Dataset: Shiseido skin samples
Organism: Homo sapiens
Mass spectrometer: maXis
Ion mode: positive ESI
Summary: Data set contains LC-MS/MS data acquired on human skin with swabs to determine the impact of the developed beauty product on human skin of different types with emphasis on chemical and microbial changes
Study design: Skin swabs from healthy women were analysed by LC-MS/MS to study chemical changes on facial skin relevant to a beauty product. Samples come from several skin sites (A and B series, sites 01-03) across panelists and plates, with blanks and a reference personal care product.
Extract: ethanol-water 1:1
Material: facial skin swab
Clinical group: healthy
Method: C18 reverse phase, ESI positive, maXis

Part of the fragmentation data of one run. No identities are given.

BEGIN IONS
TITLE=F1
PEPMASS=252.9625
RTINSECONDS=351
186.908 22
198.928 24
199.913 22
204.955 34
216.937 12
219.258 23
221.926 20
229.927 23
233.090 20
234.951 100
235.139 27
235.193 16
237.223 12
250.940 15
252.964 87
END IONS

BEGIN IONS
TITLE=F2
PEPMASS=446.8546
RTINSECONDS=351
217.893 44
262.920 89
271.928 100
272.927 44
290.892 44
327.875 55
352.653 47
362.187 45
383.006 48
389.850 45
405.151 47
406.156 67
406.852 46
411.279 46
417.833 63
419.829 46
421.655 68
423.188 48
428.168 77
435.940 59
445.324 44
446.850 64
END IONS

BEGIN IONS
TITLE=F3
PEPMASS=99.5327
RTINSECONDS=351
79.018 38
88.024 100
90.011 15
97.029 83
97.079 23
98.012 7
END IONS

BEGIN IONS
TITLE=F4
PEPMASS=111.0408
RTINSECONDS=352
74.977 72
79.019 100
97.030 70
END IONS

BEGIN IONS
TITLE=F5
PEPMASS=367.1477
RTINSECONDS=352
145.099 15
191.988 15
223.138 36
225.153 14
233.068 14
241.147 27
243.148 13
252.862 15
259.159 12
261.169 35
285.184 18
287.187 16
288.190 15
298.841 15
305.200 42
308.292 12
321.121 13
332.867 16
344.718 12
349.134 12
349.875 12
367.146 100
END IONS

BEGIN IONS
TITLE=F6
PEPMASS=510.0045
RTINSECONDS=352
213.182 39
225.186 20
227.198 18
236.965 17
247.938 22
248.997 20
258.926 17
261.109 22
274.266 17
279.231 19
392.200 18
416.512 16
417.012 19
417.896 19
437.833 17
454.930 14
478.796 34
484.140 17
488.836 17
500.291 16
507.505 100
507.656 18
END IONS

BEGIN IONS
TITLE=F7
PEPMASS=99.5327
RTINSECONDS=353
79.018 41
82.022 25
88.022 100
97.028 84
END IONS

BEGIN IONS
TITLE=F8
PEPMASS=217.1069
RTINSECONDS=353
98.975 9
152.953 13
157.083 14
194.240 2
194.861 4
200.944 9
203.879 5
217.103 100
END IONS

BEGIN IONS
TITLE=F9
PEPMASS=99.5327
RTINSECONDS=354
79.020 38
79.897 5
80.997 29
88.025 100
97.027 39
END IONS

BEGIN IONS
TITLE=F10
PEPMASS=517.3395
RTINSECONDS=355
100.996 4
149.133 3
197.104 4
227.902 3
249.154 3
249.931 3
292.896 3
301.906 3
319.922 3
366.310 4
389.388 3
430.791 3
439.272 3
458.348 3
460.488 4
492.301 3
497.947 4
498.602 3
505.691 3
507.494 7
515.362 3
517.336 100
END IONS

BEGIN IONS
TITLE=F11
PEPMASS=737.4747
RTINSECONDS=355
113.063 88
133.085 72
303.004 85
371.831 58
380.011 53
409.870 72
458.740 69
479.137 94
522.307 64
537.295 100
538.760 64
539.290 58
545.812 61
575.103 72
585.350 53
635.329 58
640.295 55
646.687 64
648.706 62
659.156 55
681.727 58
735.434 60
END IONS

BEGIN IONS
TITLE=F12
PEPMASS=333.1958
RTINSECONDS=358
109.100 17
158.011 13
184.044 14
189.039 13
198.084 21
207.021 11
211.090 12
219.049 23
227.199 42
227.265 16
228.202 11
242.110 41
244.103 12
263.081 25
278.217 12
290.120 13
296.873 12
311.175 11
316.287 15
331.230 28
331.349 10
333.196 100
END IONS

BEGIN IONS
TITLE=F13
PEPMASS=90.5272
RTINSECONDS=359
79.019 31
81.018 16
88.025 100
90.527 29
END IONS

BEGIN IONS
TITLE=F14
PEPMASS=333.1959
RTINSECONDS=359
123.040 8
149.137 8
179.018 7
194.049 13
198.095 15
207.056 10
211.101 17
227.198 43
242.117 14
260.905 8
261.065 10
263.078 16
281.890 7
297.228 12
307.084 9
307.108 28
314.899 9
317.686 10
325.883 9
328.839 7
331.211 16
333.193 100
END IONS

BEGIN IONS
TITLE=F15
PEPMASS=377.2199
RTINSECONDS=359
85.103 10
119.085 6
219.049 6
227.211 15
231.119 13
234.114 8
237.059 7
241.198 6
243.221 8
265.250 7
283.866 7
296.867 6
297.206 6
297.241 84
298.244 9
311.053 8
312.880 7
330.169 11
331.855 6
333.897 7
336.187 7
377.220 100
END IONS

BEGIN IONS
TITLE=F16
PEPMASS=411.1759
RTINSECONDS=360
169.120 3
225.152 7
232.803 3
241.152 9
243.166 5
259.159 3
261.176 8
279.181 5
287.192 5
295.905 3
305.195 9
310.308 20
311.307 4
312.915 4
331.217 22
332.216 11
349.220 13
388.214 5
393.161 16
394.167 7
406.772 4
411.171 100
END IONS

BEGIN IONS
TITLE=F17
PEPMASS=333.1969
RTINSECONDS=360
105.035 13
167.066 16
189.084 25
193.086 11
227.198 19
228.200 13
232.938 18
233.111 18
233.190 12
252.080 12
263.062 16
263.089 17
268.886 13
272.898 16
285.168 13
288.889 16
295.188 11
301.907 17
308.118 16
331.175 13
331.210 21
333.192 100
END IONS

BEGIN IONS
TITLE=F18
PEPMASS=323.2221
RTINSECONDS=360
143.131 47
206.922 67
264.896 58
268.884 68
272.068 64
277.107 100
285.047 78
294.925 51
312.039 62
314.099 49
315.840 51
321.147 36
321.178 31
321.236 48
END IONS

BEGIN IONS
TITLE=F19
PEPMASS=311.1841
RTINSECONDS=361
96.087 53
98.975 58
145.053 47
189.047 51
198.086 96
210.085 57
211.095 100
219.051 47
227.216 63
230.872 38
236.867 57
254.869 42
255.862 56
257.068 58
270.904 57
285.066 66
286.913 41
292.899 54
295.244 64
301.905 43
307.105 79
309.250 60
END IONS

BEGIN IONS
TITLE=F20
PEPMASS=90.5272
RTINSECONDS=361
79.022 47
88.023 100
END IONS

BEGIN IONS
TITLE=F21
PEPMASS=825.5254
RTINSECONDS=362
89.060 8
177.118 9
180.101 8
235.123 7
250.937 7
430.737 10
528.235 8
549.226 7
562.738 7
592.756 9
593.773 9
601.211 9
678.669 10
680.607 7
769.649 9
769.999 9
783.439 8
783.690 7
807.664 7
815.306 12
822.512 7
825.513 100
END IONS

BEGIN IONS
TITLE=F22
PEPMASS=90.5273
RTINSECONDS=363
79.018 69
80.035 30
88.023 100
END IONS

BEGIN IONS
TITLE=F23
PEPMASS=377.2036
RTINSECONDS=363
145.057 26
202.087 24
211.062 28
263.088 22
269.151 25
273.157 25
279.891 29
284.162 25
295.040 25
297.245 100
311.202 26
314.883 25
320.874 23
335.207 20
336.889 30
340.871 21
346.025 22
358.874 21
360.052 33
361.738 20
365.036 36
377.204 45
END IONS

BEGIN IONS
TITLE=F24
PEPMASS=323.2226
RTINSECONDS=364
121.103 6
203.000 6
217.095 6
248.870 6
261.919 2
271.159 2
277.100 14
279.912 6
282.318 7
284.902 6
292.199 8
303.229 5
321.240 3
321.270 6
323.222 100
END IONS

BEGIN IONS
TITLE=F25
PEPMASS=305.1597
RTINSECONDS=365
129.057 6
179.019 9
204.877 4
212.235 4
241.113 8
245.004 6
268.917 7
303.289 5
303.319 6
305.158 100
END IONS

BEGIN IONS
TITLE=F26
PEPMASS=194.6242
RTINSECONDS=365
117.976 27
138.961 26
149.011 28
158.971 90
166.952 45
170.967 19
175.972 36
176.982 100
177.164 30
END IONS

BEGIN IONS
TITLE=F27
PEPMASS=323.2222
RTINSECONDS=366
109.099 3
147.016 6
201.926 8
211.197 4
212.092 8
225.894 6
247.136 4
251.086 10
277.096 20
286.234 4
290.901 4
295.107 2
298.202 4
299.905 7
315.956 2
316.215 16
323.223 100
END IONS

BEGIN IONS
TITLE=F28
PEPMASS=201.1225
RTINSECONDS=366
81.067 24
95.085 100
113.987 42
131.997 31
150.006 56
150.106 7
168.022 81
172.104 36
173.026 33
179.101 19
181.179 32
186.027 18
187.962 26
190.116 34
191.034 20
192.039 25
198.203 13
199.119 39
END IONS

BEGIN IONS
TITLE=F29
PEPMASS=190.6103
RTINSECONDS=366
95.085 28
96.088 7
97.101 14
109.105 24
113.987 41
119.084 12
131.997 14
132.999 20
149.011 19
150.009 57
167.025 27
168.018 100
170.024 15
186.027 16
186.069 16
END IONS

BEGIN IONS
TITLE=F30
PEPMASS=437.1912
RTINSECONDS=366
225.150 10
243.164 12
261.174 7
279.192 5
284.854 5
296.237 4
299.899 4
305.200 4
331.217 15
336.327 12
349.235 7
357.239 9
365.142 6
375.241 14
383.159 6
419.176 39
420.186 8
432.926 4
434.747 4
434.973 4
435.282 4
437.190 100
END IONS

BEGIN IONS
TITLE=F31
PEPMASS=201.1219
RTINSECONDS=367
95.088 14
97.102 8
109.104 14
113.988 25
132.001 11
143.139 8
150.005 22
168.018 100
168.130 17
170.022 8
172.013 9
172.105 14
179.968 5
182.979 12
190.112 17
191.031 20
191.937 8
201.118 18
END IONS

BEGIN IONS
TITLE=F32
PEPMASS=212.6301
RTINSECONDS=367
81.081 11
86.105 10
95.088 28
101.965 11
111.121 11
113.986 49
137.134 23
147.964 13
150.009 18
151.964 12
168.019 100
169.027 14
172.103 15
173.024 30
186.028 15
187.008 11
189.010 15
190.114 21
191.037 30
192.119 15
201.122 23
202.966 14
END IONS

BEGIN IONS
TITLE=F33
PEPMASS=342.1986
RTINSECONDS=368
139.108 3
163.075 7
164.080 3
249.123 3
250.158 3
280.194 5
281.204 4
286.171 4
298.204 34
299.208 6
304.217 3
314.194 5
316.214 22
317.223 7
318.252 6
323.166 3
324.189 16
325.210 4
333.183 5
334.224 5
334.326 3
342.194 100
END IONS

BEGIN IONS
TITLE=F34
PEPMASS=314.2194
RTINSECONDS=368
76.037 19
111.119 21
145.085 13
193.186 18
211.205 100
232.842 12
270.886 20
277.222 12
280.207 15
286.228 20
287.192 9
287.238 15
288.891 19
293.159 20
294.902 18
296.998 14
298.208 34
299.220 15
312.375 19
END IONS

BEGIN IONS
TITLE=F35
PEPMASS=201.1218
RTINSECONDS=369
81.070 57
95.085 90
109.082 27
109.102 24
113.989 29
131.998 26
132.013 22
141.056 21
150.008 40
168.020 100
172.100 41
181.108 38
182.134 5
182.956 14
190.085 30
191.042 23
192.029 18
192.115 29
199.118 30
END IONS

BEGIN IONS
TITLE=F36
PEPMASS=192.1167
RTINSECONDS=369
109.101 35
113.983 12
121.074 22
131.993 14
135.045 30
138.952 22
152.001 27
154.950 34
155.020 25
156.943 23
156.963 18
157.023 25
168.019 100
171.956 19
172.104 25
174.966 25
176.079 21
181.216 7
190.032 6
END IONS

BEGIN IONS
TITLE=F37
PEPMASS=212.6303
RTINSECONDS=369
81.069 32
83.081 32
95.089 59
113.984 27
131.995 24
153.119 20
154.119 32
161.065 35
168.020 100
168.170 17
191.038 28
195.770 22
201.115 39
END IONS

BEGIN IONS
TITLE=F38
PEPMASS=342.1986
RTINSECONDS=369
154.947 35
211.208 56
221.099 57
237.169 40
268.116 42
270.169 34
275.887 61
284.871 68
287.213 51
295.159 65
298.202 100
302.198 35
314.385 78
317.218 58
318.218 56
322.087 38
322.246 46
322.867 63
331.153 61
332.180 69
336.949 60
340.282 38
END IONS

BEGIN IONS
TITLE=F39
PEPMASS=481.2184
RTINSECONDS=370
225.149 3
241.148 8
242.146 3
243.164 11
251.073 3
261.170 11
279.183 3
287.188 16
305.201 8
331.217 8
336.883 3
375.239 9
397.213 3
401.256 16
402.021 3
402.257 3
414.259 4
419.269 18
420.267 5
458.982 4
460.773 3
481.215 100
END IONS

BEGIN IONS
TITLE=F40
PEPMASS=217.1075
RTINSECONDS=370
146.087 100
173.935 81
END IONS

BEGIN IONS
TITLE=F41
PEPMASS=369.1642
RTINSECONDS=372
136.922 13
172.943 22
190.953 26
203.925 9
208.965 9
253.178 10
263.077 7
277.093 8
286.888 7
296.301 23
306.062 7
307.103 6
309.234 9
321.135 11
329.182 6
340.871 6
351.153 9
357.935 7
358.226 9
362.146 6
367.258 9
369.162 100
END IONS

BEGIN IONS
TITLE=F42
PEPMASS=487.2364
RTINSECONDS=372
177.124 38
203.067 44
232.859 37
239.144 54
243.179 73
307.064 40
332.100 59
367.280 72
374.884 45
381.854 46
383.292 38
428.832 42
437.232 34
439.181 55
468.737 46
469.463 42
469.878 36
471.203 48
471.354 32
484.473 60
485.144 37
485.200 100
END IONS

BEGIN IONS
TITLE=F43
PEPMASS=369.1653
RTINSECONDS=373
154.974 6
172.940 13
175.131 9
183.054 10
190.952 48
208.959 12
264.934 8
280.930 7
282.293 7
282.933 10
296.294 28
316.870 6
325.328 6
332.898 9
334.142 8
341.870 7
350.174 8
351.150 15
353.898 7
366.870 20
367.264 7
369.165 100
END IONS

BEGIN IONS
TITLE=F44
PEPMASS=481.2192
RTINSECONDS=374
226.161 8
239.165 7
241.125 8
261.174 13
262.176 8
262.194 7
282.159 7
287.189 20
292.825 8
323.221 7
331.214 20
336.878 7
357.222 9
374.840 8
375.243 16
375.867 9
376.260 8
401.256 9
419.266 35
438.174 8
461.349 7
481.215 100
END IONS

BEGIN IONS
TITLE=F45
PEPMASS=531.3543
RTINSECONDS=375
135.092 6
153.089 4
194.096 6
204.087 5
243.112 4
275.165 4
280.905 4
310.962 4
321.972 4
331.192 4
373.222 4
411.313 6
412.310 5
451.240 5
487.462 5
503.865 5
507.315 4
507.502 11
510.007 5
529.230 5
529.332 5
531.352 100
END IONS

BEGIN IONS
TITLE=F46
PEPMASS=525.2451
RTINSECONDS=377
207.054 5
227.200 14
228.205 7
233.071 9
243.164 6
251.083 5
261.178 6
271.942 5
279.182 6
287.186 5
307.152 3
331.217 13
331.867 5
333.197 3
338.681 5
375.241 10
419.282 4
443.270 4
445.287 24
446.291 9
509.390 6
525.243 100
END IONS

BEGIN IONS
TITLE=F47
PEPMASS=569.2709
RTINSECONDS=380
133.088 5
177.108 7
189.046 10
233.075 6
237.157 6
243.162 6
251.083 8
277.095 7
292.819 8
305.206 10
311.254 6
313.205 10
325.794 6
364.828 6
401.259 5
489.312 28
490.330 8
491.305 7
538.828 6
543.526 5
548.775 9
569.267 100
END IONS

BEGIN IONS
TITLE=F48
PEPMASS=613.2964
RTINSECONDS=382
129.090 5
171.032 5
177.115 5
189.042 8
215.015 5
233.071 16
273.807 4
277.160 5
313.202 6
333.190 5
366.795 5
369.859 5
419.265 4
445.291 5
446.298 10
457.136 4
467.826 4
489.507 6
533.336 28
599.066 4
611.376 6
613.290 100
END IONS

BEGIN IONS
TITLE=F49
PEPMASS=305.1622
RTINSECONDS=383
103.039 7
123.114 5
203.144 7
209.145 2
211.208 9
212.203 7
244.156 6
255.198 9
271.256 7
285.171 6
285.245 7
286.238 7
303.135 4
305.158 100
END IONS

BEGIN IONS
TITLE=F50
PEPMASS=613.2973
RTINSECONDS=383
131.073 11
177.117 20
189.043 12
207.048 11
246.068 13
357.231 12
373.947 20
388.826 11
397.843 14
401.247 20
421.236 12
430.449 14
462.812 14
502.795 12
510.068 18
515.798 12
519.659 13
544.420 12
582.402 14
590.795 16
591.743 12
613.295 100
END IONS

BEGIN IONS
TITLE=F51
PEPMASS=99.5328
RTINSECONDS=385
79.018 44
88.024 100
97.032 46
END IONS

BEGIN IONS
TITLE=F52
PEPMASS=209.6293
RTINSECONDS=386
83.089 23
85.066 26
92.052 19
123.117 28
132.014 34
146.008 16
149.017 69
163.023 22
164.024 100
167.025 98
169.022 18
179.110 25
182.032 52
188.115 50
189.072 25
199.122 31
205.056 17
END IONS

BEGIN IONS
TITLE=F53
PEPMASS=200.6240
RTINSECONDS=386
95.088 46
97.990 23
98.029 11
109.108 29
131.000 47
134.027 32
149.012 63
158.965 5
167.023 83
189.116 26
198.120 100
END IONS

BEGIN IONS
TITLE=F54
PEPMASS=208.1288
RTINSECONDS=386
99.858 5
115.992 14
119.084 25
123.115 26
167.021 28
167.142 10
170.105 38
170.955 22
172.025 19
174.061 31
179.181 48
188.976 32
189.109 34
189.227 27
193.199 26
195.109 34
198.117 100
END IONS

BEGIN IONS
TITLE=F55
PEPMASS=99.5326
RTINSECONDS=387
79.018 18
88.024 100
91.028 24
97.029 42
END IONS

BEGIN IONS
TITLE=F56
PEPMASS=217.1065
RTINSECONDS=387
85.100 3
161.996 5
166.098 5
167.025 7
169.015 6
180.951 9
182.043 8
183.072 5
215.058 7
215.099 8
217.104 100
END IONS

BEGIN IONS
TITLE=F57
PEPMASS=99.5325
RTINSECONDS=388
87.988 13
88.022 32
91.900 4
97.030 100
END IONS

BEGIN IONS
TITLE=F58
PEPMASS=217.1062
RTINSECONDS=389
97.100 5
173.101 7
174.851 2
177.064 4
184.077 4
193.066 7
195.125 8
195.944 7
196.062 2
201.037 5
217.104 100
END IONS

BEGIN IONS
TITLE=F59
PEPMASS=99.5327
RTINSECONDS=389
88.025 100
91.981 6
97.032 36
97.055 13
END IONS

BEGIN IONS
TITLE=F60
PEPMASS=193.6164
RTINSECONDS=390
98.977 40
133.084 77
138.948 79
156.957 77
158.969 93
174.976 100
185.050 80
END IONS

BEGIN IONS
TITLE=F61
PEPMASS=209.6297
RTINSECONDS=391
99.083 24
109.100 23
117.954 28
127.158 24
131.004 46
131.977 14
149.014 100
152.092 16
165.159 32
167.023 73
173.039 29
180.101 90
185.043 4
189.119 30
191.185 33
193.197 27
198.124 27
200.132 36
203.103 36
END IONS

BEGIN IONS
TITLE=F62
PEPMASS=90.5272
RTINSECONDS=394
85.976 19
88.028 100
END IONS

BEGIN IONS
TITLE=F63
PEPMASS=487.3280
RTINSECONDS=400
90.980 5
111.083 7
111.094 5
133.087 8
139.075 6
151.148 6
175.132 12
213.122 5
231.160 5
255.237 7
256.163 5
283.169 5
302.180 7
302.899 6
331.212 5
377.909 6
389.256 8
390.256 5
463.808 7
466.350 5
481.266 8
487.325 100
END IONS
